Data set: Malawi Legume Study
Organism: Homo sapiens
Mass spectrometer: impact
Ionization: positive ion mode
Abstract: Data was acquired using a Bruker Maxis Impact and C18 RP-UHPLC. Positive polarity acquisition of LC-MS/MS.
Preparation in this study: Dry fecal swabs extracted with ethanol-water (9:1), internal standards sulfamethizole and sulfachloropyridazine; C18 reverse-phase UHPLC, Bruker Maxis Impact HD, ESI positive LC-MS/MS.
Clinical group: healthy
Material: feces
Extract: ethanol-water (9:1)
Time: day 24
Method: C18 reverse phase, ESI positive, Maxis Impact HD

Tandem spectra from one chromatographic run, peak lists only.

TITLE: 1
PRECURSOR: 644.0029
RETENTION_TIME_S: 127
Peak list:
213.9566  121
250.9764  101
490.0158  114
513.2457  111
524.2651  134
570.6551  117
573.2711  104
577.4379  111
622.0157  117
644.0082  1000

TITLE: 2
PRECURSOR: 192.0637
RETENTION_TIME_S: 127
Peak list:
124.0452  53
128.0442  71
132.0453  85
135.0425  60
144.9606  74
146.0589  1000
150.9374  50
170.9770  50
174.0558  175
192.0646  192

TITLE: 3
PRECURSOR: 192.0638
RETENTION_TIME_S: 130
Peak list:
128.0511  83
132.0432  28
135.0444  26
146.0596  1000
147.0647  44
164.0141  19
170.0655  17
174.0531  352
175.0570  24
192.0635  146

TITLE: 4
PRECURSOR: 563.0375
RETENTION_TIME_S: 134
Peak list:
156.0129  36
271.0288  112
272.0245  27
273.0223  35
290.0114  34
293.0132  1000
294.0102  46
295.0115  183
297.1396  25
311.0250  130

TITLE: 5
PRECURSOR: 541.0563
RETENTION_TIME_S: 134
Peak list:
116.0314  38
156.0109  745
157.0174  65
158.0070  52
271.0294  1000
272.0024  35
272.0326  302
273.0280  73
363.0141  40
467.0322  39

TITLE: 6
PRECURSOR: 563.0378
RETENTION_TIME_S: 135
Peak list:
156.0114  239
271.0396  102
272.0300  180
293.0114  1000
294.0148  233
311.0177  99
367.9284  107
443.9673  107
450.9583  96
481.2437  94

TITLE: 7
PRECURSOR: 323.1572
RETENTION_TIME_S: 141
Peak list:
96.0815  155
124.0751  1000
125.0821  82
164.0680  125
183.0658  87
203.0326  82
241.0440  84
246.0959  90
271.0446  79
323.1605  274

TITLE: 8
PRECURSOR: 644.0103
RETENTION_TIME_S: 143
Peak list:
293.1941  99
335.0075  125
402.9828  129
436.7037  109
479.0923  145
491.0084  112
492.0681  96
522.2686  119
627.2679  99
644.0120  1000

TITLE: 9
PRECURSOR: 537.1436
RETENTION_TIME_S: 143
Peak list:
187.0042  114
205.0163  193
223.0251  629
241.0363  895
242.0344  86
259.0476  180
371.0774  833
372.0870  95
389.0888  1000
390.0977  175

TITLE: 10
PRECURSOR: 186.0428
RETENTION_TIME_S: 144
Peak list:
107.0488  423
109.0671  166
121.0652  951
125.9727  178
149.0254  184
149.0585  1000
162.9982  178
174.9853  209
181.9547  515
186.0404  650

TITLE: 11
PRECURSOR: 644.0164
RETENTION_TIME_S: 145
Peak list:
341.0823  101
387.8660  84
401.0158  121
414.9653  92
445.5237  98
451.9855  121
456.9835  95
486.9090  101
533.2639  86
644.0087  1000

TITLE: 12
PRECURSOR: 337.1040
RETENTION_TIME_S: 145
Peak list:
165.9970  76
199.9508  61
240.9218  55
272.1360  93
277.1949  55
288.9659  68
306.9625  57
307.0525  57
318.1432  182
337.1010  1000

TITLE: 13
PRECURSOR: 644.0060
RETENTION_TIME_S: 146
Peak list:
203.9912  78
325.9536  113
377.8776  83
409.9401  83
427.4826  99
496.0598  78
514.2116  80
584.0768  78
602.0298  150
644.0107  1000

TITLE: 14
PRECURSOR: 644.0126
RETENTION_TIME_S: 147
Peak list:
86.0964  79
205.0669  106
345.0158  109
480.7273  88
485.5622  82
494.0752  85
497.7686  82
527.0157  97
550.3181  133
644.0151  1000

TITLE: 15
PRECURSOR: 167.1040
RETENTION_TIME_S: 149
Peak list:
84.0457  64
84.9617  1000
102.9728  212
120.0513  66
125.9877  121
130.0691  64
143.9940  259
145.0345  53
162.0051  354
167.1036  311

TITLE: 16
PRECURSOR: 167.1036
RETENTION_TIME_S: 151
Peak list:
84.9626  1000
93.0236  80
99.0218  72
102.9741  217
120.9825  142
125.9870  177
143.9956  225
150.0980  86
162.0067  555
167.1057  507

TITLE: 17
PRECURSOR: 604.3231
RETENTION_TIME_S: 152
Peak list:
150.0917  332
198.1114  332
206.1176  384
207.1203  147
275.1746  147
520.2755  416
532.2814  150
602.2744  139
602.3160  286
604.3229  1000

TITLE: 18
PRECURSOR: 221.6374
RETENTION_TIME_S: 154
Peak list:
107.0505  1000
108.0455  182
116.9954  72
159.9676  75
181.0146  72
199.9913  80
200.9705  72
206.1184  361
207.1015  78
207.1191  152

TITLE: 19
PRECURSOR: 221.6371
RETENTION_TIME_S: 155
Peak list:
107.0497  1000
108.0570  203
122.0642  65
147.0459  124
149.1148  65
199.9911  86
206.1150  381
207.1220  115
213.0565  70
216.9787  86

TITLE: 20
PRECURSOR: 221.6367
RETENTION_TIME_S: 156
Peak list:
107.0509  1000
108.0540  156
110.1066  146
163.0804  126
181.0415  119
188.1186  113
197.1399  146
199.0658  116
206.1119  487
216.9663  162

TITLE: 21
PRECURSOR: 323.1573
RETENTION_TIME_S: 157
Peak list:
122.0695  62
124.0760  199
136.0767  191
164.0707  460
182.0792  1000
183.0842  181
259.0837  56
306.1374  63
311.3657  60
323.1605  142

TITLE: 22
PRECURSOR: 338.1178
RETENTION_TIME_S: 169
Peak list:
138.0529  562
164.0758  666
206.9272  584
236.9129  666
257.9622  604
260.9907  1000
272.9261  584
288.9662  666
309.0699  604
310.9390  562

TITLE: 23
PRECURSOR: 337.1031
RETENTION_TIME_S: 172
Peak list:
120.0804  52
133.9661  52
163.0801  117
190.0958  58
222.9425  56
223.1057  95
225.2597  62
247.9600  56
279.1605  50
337.1001  1000

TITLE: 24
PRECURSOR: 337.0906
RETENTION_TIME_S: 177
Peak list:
180.1731  553
198.0934  589
210.8993  500
286.9565  553
294.9004  571
300.1328  500
301.6954  679
313.1939  768
314.0887  660
331.2122  1000

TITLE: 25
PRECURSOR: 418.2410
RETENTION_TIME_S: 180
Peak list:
91.0611  291
149.0327  291
193.0940  343
205.0991  299
226.0354  276
233.0105  321
294.1575  1000
295.1636  276
349.1586  261
373.8504  276

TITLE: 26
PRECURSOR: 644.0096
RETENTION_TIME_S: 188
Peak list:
282.9666  117
421.4166  117
467.4377  108
479.1082  123
514.1546  117
536.0285  135
544.0962  126
586.8510  117
603.2384  111
644.0129  1000

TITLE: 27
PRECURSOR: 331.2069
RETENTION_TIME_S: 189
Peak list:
201.0056  314
235.0712  279
268.1157  302
274.1223  291
276.9272  337
277.9106  349
283.1624  291
284.1543  337
303.2425  337
329.1912  1000

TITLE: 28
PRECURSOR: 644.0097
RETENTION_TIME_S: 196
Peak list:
143.1190  122
266.8749  103
397.0050  119
441.8466  100
524.1957  122
559.5905  100
564.0640  100
566.0782  100
586.4157  100
644.0073  1000

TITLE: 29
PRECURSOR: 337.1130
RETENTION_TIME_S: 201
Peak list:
148.0794  660
168.0976  660
172.9377  639
229.0921  660
231.2932  724
245.1197  724
279.2057  702
305.1740  596
323.0688  1000
335.1985  787

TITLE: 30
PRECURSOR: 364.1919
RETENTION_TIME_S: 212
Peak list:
94.0682  150
150.0564  319
175.0065  100
192.0643  264
200.0632  105
238.1032  1000
239.1080  180
279.0999  107
339.2345  105
345.1689  82

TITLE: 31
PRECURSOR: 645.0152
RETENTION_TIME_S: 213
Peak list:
183.0058  533
221.0884  533
407.0508  600
441.1823  650
465.1269  633
485.1536  583
555.5830  700
585.5676  550
594.6888  600
645.0222  1000

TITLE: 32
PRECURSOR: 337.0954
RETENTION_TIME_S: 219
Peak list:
99.0424  313
213.1468  394
235.1512  343
279.0413  444
296.3651  353
311.1154  333
324.1361  1000
325.1473  394
331.2095  364
332.2221  424

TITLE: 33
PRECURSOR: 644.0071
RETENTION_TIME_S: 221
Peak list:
260.0925  85
310.9789  91
344.1345  102
450.6745  108
533.5118  85
598.9642  85
599.9788  111
623.0206  88
635.2919  108
644.0160  1000

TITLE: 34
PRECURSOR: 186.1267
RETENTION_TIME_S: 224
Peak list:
75.0272  89
144.9906  161
154.0020  89
162.9998  110
163.1143  1000
164.1128  91
181.0968  140
181.1251  196
184.0682  99
186.1307  202

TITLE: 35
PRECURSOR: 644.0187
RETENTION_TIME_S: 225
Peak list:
408.3806  87
415.0692  100
452.2244  105
470.3856  142
532.6548  81
566.1650  100
590.3596  102
617.7458  92
642.2564  108
644.0099  1000

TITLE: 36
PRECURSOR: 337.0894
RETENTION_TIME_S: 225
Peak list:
96.0437  422
174.0806  515
182.9808  422
258.0975  406
297.1518  437
304.9923  734
305.9578  515
315.1353  437
321.0542  437
331.2090  1000

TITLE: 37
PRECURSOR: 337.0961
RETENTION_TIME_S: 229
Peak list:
118.0607  291
162.1120  264
176.0328  391
202.0637  291
212.9426  291
297.0221  273
300.0748  291
330.9247  345
331.2112  1000
332.8349  345

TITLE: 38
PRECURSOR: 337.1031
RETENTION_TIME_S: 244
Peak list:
85.0652  85
96.0446  88
134.0964  102
182.0825  129
194.9900  122
211.1224  160
238.0931  88
273.1072  95
329.2091  136
337.1005  1000

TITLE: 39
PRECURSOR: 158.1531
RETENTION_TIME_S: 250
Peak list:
76.9317  105
91.0473  102
102.0845  119
106.9929  71
115.9312  78
115.9590  99
135.9736  92
146.0827  102
146.9487  102
158.1513  1000

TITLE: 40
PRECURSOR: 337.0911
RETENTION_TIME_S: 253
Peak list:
99.9892  1000
105.0689  826
134.0963  522
190.9958  674
217.0377  587
227.9419  522
248.0537  522
267.1555  630
303.0247  565
314.1519  739

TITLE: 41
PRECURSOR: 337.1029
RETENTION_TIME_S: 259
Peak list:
134.9382  122
214.1094  88
216.1779  103
293.9822  88
304.2574  143
313.1699  91
328.1845  109
331.1280  115
331.2160  125
337.1026  1000

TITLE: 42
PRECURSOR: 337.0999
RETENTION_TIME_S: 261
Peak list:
90.0576  50
245.9232  52
250.9083  54
295.1182  48
306.1643  48
310.9182  48
327.0299  48
330.0397  50
331.2200  135
337.1015  1000

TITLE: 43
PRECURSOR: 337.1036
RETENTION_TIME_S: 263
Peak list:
112.9928  88
138.9156  68
159.1200  82
174.9912  88
253.9652  104
267.1293  121
274.0419  73
292.8988  71
308.1619  96
337.1028  1000

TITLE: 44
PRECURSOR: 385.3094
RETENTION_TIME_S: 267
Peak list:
107.0812  181
129.0944  188
133.0992  153
143.0835  131
175.1465  144
304.9241  137
367.2980  206
368.3044  169
383.3282  181
385.3092  1000

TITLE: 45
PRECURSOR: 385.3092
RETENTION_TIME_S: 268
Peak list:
83.0852  109
122.1045  138
145.1007  115
177.1582  112
199.1493  195
253.1100  115
255.2081  126
349.2879  158
367.3057  195
385.3046  1000

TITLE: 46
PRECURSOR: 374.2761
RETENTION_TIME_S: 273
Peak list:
159.1147  120
185.1312  67
199.1424  75
211.1485  58
213.1622  65
227.1771  66
239.1787  59
245.1497  66
355.2615  1000
356.2660  134

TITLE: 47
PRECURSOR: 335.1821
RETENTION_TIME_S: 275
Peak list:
112.9873  105
158.9254  101
204.9334  84
214.0848  84
227.1697  112
275.0485  101
279.0558  81
300.8602  84
319.2573  81
335.1826  1000

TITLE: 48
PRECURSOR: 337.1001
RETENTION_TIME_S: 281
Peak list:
125.0224  86
217.0864  73
232.9859  76
251.0060  73
266.1098  89
269.9855  76
272.1523  111
289.2712  86
304.2326  79
337.0991  1000

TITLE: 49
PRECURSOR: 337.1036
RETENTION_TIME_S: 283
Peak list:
203.1027  76
222.9792  64
250.1366  71
282.0701  71
287.9389  76
290.0713  66
295.9880  73
300.2061  78
331.2147  208
337.1023  1000

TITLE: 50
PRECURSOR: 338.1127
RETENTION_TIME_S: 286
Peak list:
123.0085  237
125.0474  178
195.0016  207
198.9372  222
200.9673  244
204.8696  185
261.0331  237
329.1774  289
331.2256  230
338.1104  1000

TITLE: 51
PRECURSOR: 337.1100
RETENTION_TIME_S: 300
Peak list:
84.9626  114
168.9813  83
173.0173  80
182.9950  74
193.0393  71
219.0120  83
303.0049  102
313.2063  114
334.0960  71
337.1063  1000

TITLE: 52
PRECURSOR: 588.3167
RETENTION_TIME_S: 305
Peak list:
122.0620  171
140.0657  121
152.0713  232
188.0906  258
285.2429  413
504.2746  316
505.2942  142
552.3004  205
570.2961  350
588.3178  1000

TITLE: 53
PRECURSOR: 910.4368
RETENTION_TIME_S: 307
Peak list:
152.0677  101
170.0764  90
188.0934  109
220.0322  90
299.2552  620
300.2660  120
500.2887  111
518.2880  674
519.2922  167
910.4428  1000

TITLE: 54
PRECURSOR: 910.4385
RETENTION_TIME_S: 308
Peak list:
140.0715  142
188.0950  151
299.2538  614
500.2733  152
518.2877  413
519.2868  122
520.2861  97
548.2919  136
764.3844  97
910.4453  1000

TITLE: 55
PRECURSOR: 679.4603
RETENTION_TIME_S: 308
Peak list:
174.0343  31
220.9117  32
239.0157  31
368.9268  37
443.7306  36
493.2865  32
573.2231  32
607.8934  31
632.1145  37
679.4603  1000

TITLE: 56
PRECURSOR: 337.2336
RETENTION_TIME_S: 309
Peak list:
87.1031  61
95.0878  64
153.0714  45
172.9798  63
241.1408  64
247.0854  47
292.0793  47
329.6854  59
331.2032  51
337.2322  1000

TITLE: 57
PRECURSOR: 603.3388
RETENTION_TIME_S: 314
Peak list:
188.0921  341
286.0713  159
299.2584  1000
300.2670  164
514.8797  108
518.2889  127
519.3051  115
542.7406  92
566.2986  94
603.3365  196

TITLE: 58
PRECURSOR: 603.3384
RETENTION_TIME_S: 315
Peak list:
122.0629  275
188.0930  618
299.2584  1000
300.2496  204
304.0809  204
500.2761  175
518.2953  459
567.3103  189
585.3295  180
603.3374  325

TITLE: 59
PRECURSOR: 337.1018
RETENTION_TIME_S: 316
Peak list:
123.1170  58
129.1037  50
147.1241  81
179.0034  54
215.1084  48
237.1040  46
287.8870  48
305.1173  62
335.2227  100
337.1001  1000

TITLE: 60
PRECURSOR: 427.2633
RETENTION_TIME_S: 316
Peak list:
161.1188  52
254.2505  97
285.2396  1000
286.2459  275
287.2441  77
396.2311  58
396.2773  54
408.2496  112
409.2499  54
427.2627  127
